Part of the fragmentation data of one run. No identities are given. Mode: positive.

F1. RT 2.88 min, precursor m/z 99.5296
55.057;4 58.034;10 59.053;21 60.048;15 69.038;4 80.974;5 82.067;4 82.991;3 97.008;100

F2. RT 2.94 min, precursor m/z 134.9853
56.969;100 71.032;14 72.031;4 74.978;6 80.037;58 81.035;8 82.014;2 89.041;28 90.040;5 92.986;4 94.046;10 95.045;3 97.009;9 97.992;3 103.051;9 110.998;4 116.966;7 118.035;6 120.023;3

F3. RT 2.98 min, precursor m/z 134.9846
56.969;100 71.032;11 74.977;3 80.036;44 81.035;10 83.040;4 89.041;18 90.039;4 94.046;11 95.044;2 97.008;4 103.050;3 116.966;6 118.037;3 120.023;2 126.969;3

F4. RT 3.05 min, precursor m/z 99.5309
56.968;14 58.033;5 59.053;22 60.048;48 70.067;3 74.099;4 79.000;10 97.008;100

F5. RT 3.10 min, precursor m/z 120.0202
56.969;8 60.990;2 64.001;3 79.023;19 88.025;7 97.009;100 97.029;13 102.013;10 115.018;3 118.086;2 120.024;26

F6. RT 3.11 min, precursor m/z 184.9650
56.969;3 84.961;100 90.948;3 97.969;13 102.971;14 108.958;10 113.964;5 120.981;15 125.986;8 126.969;8 130.965;3 131.974;11 138.991;77 141.958;3 143.011;2 143.996;5 148.976;2 149.984;2 154.963;5 157.001;8 159.968;3 162.006;14 166.985;3 174.984;16 184.968;11

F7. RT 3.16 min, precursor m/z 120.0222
56.968;8 59.076;2 60.990;3 64.001;2 79.023;20 88.024;11 97.008;100 97.029;13 102.013;11 115.018;3 118.086;2 120.023;28

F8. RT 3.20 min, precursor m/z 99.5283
56.969;13 60.048;25 79.000;5 88.024;12 97.008;100

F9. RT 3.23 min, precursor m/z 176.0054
63.005;5 72.989;4 78.999;28 88.982;4 97.008;100 106.992;87 116.976;44 120.023;2 125.002;49 130.007;6 134.986;3 143.012;2 148.017;7 152.996;5 158.002;4

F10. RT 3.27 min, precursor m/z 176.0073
63.005;5 72.989;4 78.999;27 88.982;3 97.008;100 106.992;85 116.976;42 125.002;47 130.007;5 134.986;3 143.012;2 148.017;7 152.996;4 158.002;3

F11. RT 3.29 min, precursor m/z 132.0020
56.969;100 60.961;3 68.996;4 70.015;4 72.940;10 74.098;3 79.020;5 87.005;51 88.025;45 89.027;2 90.948;8 92.987;4 96.010;81 97.029;64 99.026;7 100.034;3 105.015;23 106.014;3 108.958;19 110.996;3 111.039;4 113.963;42 115.964;4 118.035;2 122.963;7 126.967;16

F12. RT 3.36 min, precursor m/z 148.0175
64.930;3 71.954;2 78.999;21 80.995;5 86.019;7 88.015;9 88.983;15 93.021;6 97.008;100 99.004;16 102.013;4 104.009;7 106.992;2 108.959;2 117.014;4 118.035;2 120.024;19 122.019;25 125.003;11 126.998;2 130.007;9 132.002;3 145.008;2 146.029;5 148.018;17

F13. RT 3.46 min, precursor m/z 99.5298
55.059;4 56.969;23 59.052;10 60.049;40 61.051;2 69.037;3 80.976;6 97.008;100

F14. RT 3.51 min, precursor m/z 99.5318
56.968;26 59.053;16 60.048;21 61.031;5 80.975;8 97.008;100

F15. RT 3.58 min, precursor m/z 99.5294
56.969;22 59.053;18 60.048;30 65.996;4 71.062;3 78.999;4 80.992;7 96.083;4 97.009;100

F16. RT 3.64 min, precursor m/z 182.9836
55.939;10 72.940;7 84.961;100 90.948;7 97.008;13 97.969;30 100.932;5 102.970;9 106.992;5 108.958;20 112.972;7 113.963;14 116.966;9 118.942;8 120.980;19 125.001;7 125.986;8 126.968;15 130.980;29 136.952;8 138.990;100 139.982;4 141.958;8 142.961;4 143.995;7 147.968;4 148.976;9 149.983;8 154.962;17 157.001;11 158.976;9 159.968;8 162.005;18 163.017;5 174.983;26 177.977;4

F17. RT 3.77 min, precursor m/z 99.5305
55.058;17 56.968;6 59.053;14 60.048;25 64.931;6 80.976;3 88.024;7 97.009;100

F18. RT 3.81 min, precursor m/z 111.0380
56.969;100 74.977;5 88.024;5 90.949;2 92.987;6 95.012;2 97.029;11 105.015;3 108.959;3

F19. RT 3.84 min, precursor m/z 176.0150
63.005;5 72.989;4 78.999;28 88.982;4 97.008;100 106.992;84 116.976;40 125.002;48 130.007;6 134.986;3 143.012;2 148.018;7 152.997;5 158.002;3 176.012;3

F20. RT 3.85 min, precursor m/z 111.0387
56.969;100 74.978;8 87.005;4 88.024;3 92.986;3 96.010;12 97.030;11 105.014;3 108.958;2

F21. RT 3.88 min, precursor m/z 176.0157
63.005;6 72.989;4 78.999;28 88.983;3 97.008;100 106.992;83 116.976;41 120.023;2 125.002;47 130.007;5 134.986;3 143.012;2 148.017;8 152.996;4 158.002;3 176.012;3

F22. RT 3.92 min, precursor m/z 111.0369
56.969;100 74.976;6 78.000;3 87.005;6 88.025;11 92.987;3 96.010;18 97.030;14 105.016;2

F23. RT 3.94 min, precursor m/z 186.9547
84.961;100 88.954;3 97.008;2 102.970;14 120.980;15 125.001;6 125.986;8 137.987;3 138.991;98 139.994;2 140.994;3 143.996;6 157.001;13 159.005;7 162.007;13 166.029;3 166.956;2 174.984;24 184.968;12

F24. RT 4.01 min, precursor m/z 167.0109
56.969;5 80.947;39 84.961;77 88.015;16 88.954;9 93.986;6 97.009;21 99.004;31 102.990;11 104.009;16 110.009;16 111.023;8 111.995;18 114.971;7 115.970;8 116.966;65 118.035;16 120.999;21 122.019;49 123.014;14 124.014;6 126.950;5 128.019;15 130.007;7 131.953;5 132.003;33 134.976;10 138.990;55 139.981;30 140.029;13 144.960;27 146.029;37 148.017;11 150.013;100 154.967;7 157.002;8

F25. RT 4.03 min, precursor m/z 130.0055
56.969;45 68.996;5 70.945;2 71.954;2 72.939;5 74.978;4 78.001;16 79.019;3 87.006;46 88.025;24 90.949;2 94.013;3 95.012;5 96.010;100 97.029;49 99.014;5 104.015;3 105.015;15 106.033;4 106.964;2 110.020;3 113.963;36 122.963;8 126.968;7

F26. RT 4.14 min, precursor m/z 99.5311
56.969;18 59.053;16 60.048;45 72.083;7 83.089;7 88.026;9 97.009;100

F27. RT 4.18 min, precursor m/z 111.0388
56.969;100 74.977;7 80.036;4 87.005;10 88.025;7 90.947;4 92.986;4 96.010;16 97.029;8 105.015;5 108.958;4

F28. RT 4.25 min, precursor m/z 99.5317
54.038;3 56.968;24 60.048;36 74.977;4 80.976;8 97.008;100

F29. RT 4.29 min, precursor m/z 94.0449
53.043;17 56.969;100 77.010;10 80.036;18 89.041;6

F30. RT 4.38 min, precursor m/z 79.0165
61.014;18 64.001;100 65.997;4

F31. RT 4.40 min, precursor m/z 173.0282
56.969;3 63.005;2 78.999;25 80.994;8 86.020;3 88.015;25 88.983;7 90.978;6 97.009;100 99.004;28 104.009;19 106.992;53 108.988;3 116.976;28 117.014;2 118.983;2 120.024;8 122.019;49 125.002;50 126.998;3 130.007;10 132.003;29 140.029;3 143.012;3 145.008;3 148.018;20 150.013;53 152.996;3 158.001;3 168.024;2

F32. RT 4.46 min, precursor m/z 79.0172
61.014;17 64.001;100

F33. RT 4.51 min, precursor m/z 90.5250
45.039;5 56.969;100 74.977;6 78.017;6

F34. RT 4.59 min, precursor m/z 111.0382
55.059;2 56.969;100 74.977;10 82.011;2 87.006;14 88.024;7 92.987;4 94.067;2 96.010;29 97.030;9 105.015;7 108.958;6

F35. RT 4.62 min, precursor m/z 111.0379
56.969;100 58.069;3 67.058;5 74.977;6 79.020;4 87.004;20 88.024;10 96.009;22 108.958;6

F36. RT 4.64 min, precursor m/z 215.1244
78.999;6 84.961;54 88.982;3 97.009;27 102.971;6 106.992;96 116.976;53 120.980;11 122.019;3 125.002;100 125.985;7 130.007;10 131.929;3 132.003;7 134.987;6 138.990;39 143.012;9 143.995;5 148.017;18 150.013;12 151.000;3 152.996;9 157.009;7 158.001;75 159.005;3 162.006;10 166.027;16 166.994;9 176.012;82 176.979;4 185.005;16 194.022;4 194.989;5 199.995;3 213.000;5 215.124;25

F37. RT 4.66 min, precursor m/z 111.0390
55.058;3 56.969;100 69.048;3 72.939;4 78.003;2 79.020;3 84.004;2 87.005;22 88.024;11 90.948;2 92.988;4 94.066;3 96.010;39 97.029;12 105.014;6

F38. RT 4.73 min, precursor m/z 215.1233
78.999;8 84.961;52 97.008;36 102.971;7 106.992;100 116.976;45 120.981;7 122.018;3 123.005;3 125.002;98 125.986;6 130.007;10 131.929;3 132.003;5 134.986;5 138.990;31 143.012;6 143.996;4 148.017;25 150.013;11 151.000;3 152.996;9 157.009;5 158.002;75 159.005;3 162.006;12 166.028;18 166.994;6 167.949;3 176.012;78 176.979;4 185.004;10 194.023;4 194.989;5 199.996;3 215.124;25

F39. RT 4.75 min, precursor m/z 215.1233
78.999;6 84.961;47 88.954;2 97.008;25 102.971;5 106.992;100 116.976;53 120.980;7 122.019;4 125.002;86 125.986;5 130.007;9 131.928;2 132.003;7 134.986;5 138.991;37 143.012;9 148.018;23 150.013;13 150.999;5 152.996;7 157.009;5 158.002;81 162.006;11 166.028;17 166.994;6 167.950;2 176.012;77 185.005;15 194.022;2 194.990;4 213.000;3 215.124;27

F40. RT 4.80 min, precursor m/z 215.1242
78.999;6 84.961;51 88.953;3 97.009;35 102.971;7 106.992;100 116.976;57 120.981;8 122.019;4 123.005;4 125.002;95 125.985;8 130.007;11 131.929;4 132.003;7 134.986;5 138.991;41 143.013;8 143.995;4 148.018;23 150.013;15 150.999;6 152.997;7 157.009;6 158.002;73 159.006;3 162.007;13 166.028;21 176.013;83 176.979;3 185.005;14 194.022;4 194.989;7 199.995;3 213.000;4 215.124;28

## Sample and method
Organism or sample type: Taonia atomaria
Instrument: LCMS-qTOF
Preparation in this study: Algal surface extracted for 5 s in methanol; analysed by LC-qTOF mass spectrometry.
Material: algal surface extract
Extract: methanol, 5 s surface dip
Data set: Taonia atomaria EMPREINTES project
